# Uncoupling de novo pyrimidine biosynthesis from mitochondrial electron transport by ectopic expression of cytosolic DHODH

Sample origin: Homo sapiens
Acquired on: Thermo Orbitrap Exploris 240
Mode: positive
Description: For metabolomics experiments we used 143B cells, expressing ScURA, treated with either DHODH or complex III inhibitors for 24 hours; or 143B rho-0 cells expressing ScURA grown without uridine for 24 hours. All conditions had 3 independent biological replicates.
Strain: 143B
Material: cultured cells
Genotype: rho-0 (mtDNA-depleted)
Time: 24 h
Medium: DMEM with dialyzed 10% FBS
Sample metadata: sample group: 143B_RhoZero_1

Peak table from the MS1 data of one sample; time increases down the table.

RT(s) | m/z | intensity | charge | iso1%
490 | 535.121 | 1.6e5 | - | -
490 | 401.216 | 1.5e5 | - | -
490 | 169.058 | 8.5e4 | - | -
490 | 310.096 | 8.3e4 | - | -
490 | 281.057 | 7.9e4 | - | -
490 | 238.045 | 7.4e4 | - | -
490 | 198.085 | 7.3e4 | - | -
490 | 282.155 | 6.3e4 | - | -
490 | 369.074 | 5.8e4 | - | -
490 | 132.077 | 5.6e4 | - | -
490 | 357.253 | 5.5e4 | - | -
490 | 314.269 | 5.5e4 | - | -
490 | 275.053 | 5.3e4 | - | -
490 | 384.115 | 5.3e4 | - | -
490 | 129.139 | 4.9e4 | - | -
491 | 330.073 | 8.7e5 | 1 | 14
491 | 246.156 | 2.4e5 | - | -
491 | 159.076 | 2.0e5 | - | -
491 | 352.055 | 1.3e5 | - | -
491 | 192.024 | 1.1e5 | - | -
491 | 583.214 | 8.5e4 | - | -
491 | 456.201 | 8.0e4 | - | -
491 | 326.014 | 5.6e4 | - | -
491 | 680.481 | 5.3e4 | - | -
491 | 133.061 | 5.1e4 | - | -
492 | 568.185 | 1.6e5 | - | -
492 | 348.070 | 1.3e5 | - | -
492 | 336.275 | 9.4e4 | - | -
492 | 445.165 | 8.4e4 | - | -
492 | 146.081 | 6.3e4 | - | -
492 | 267.196 | 5.8e4 | - | -
492 | 541.188 | 5.6e4 | - | -
492 | 167.107 | 5.3e4 | - | -
493 | 134.045 | 8.3e5 | - | -
493 | 548.172 | 2.6e5 | 1 | 26
493 | 346.047 | 9.3e4 | - | -
493 | 310.113 | 7.8e4 | - | -
493 | 577.197 | 5.9e4 | - | -
493 | 395.013 | 5.8e4 | - | -
493 | 611.236 | 5.5e4 | - | -
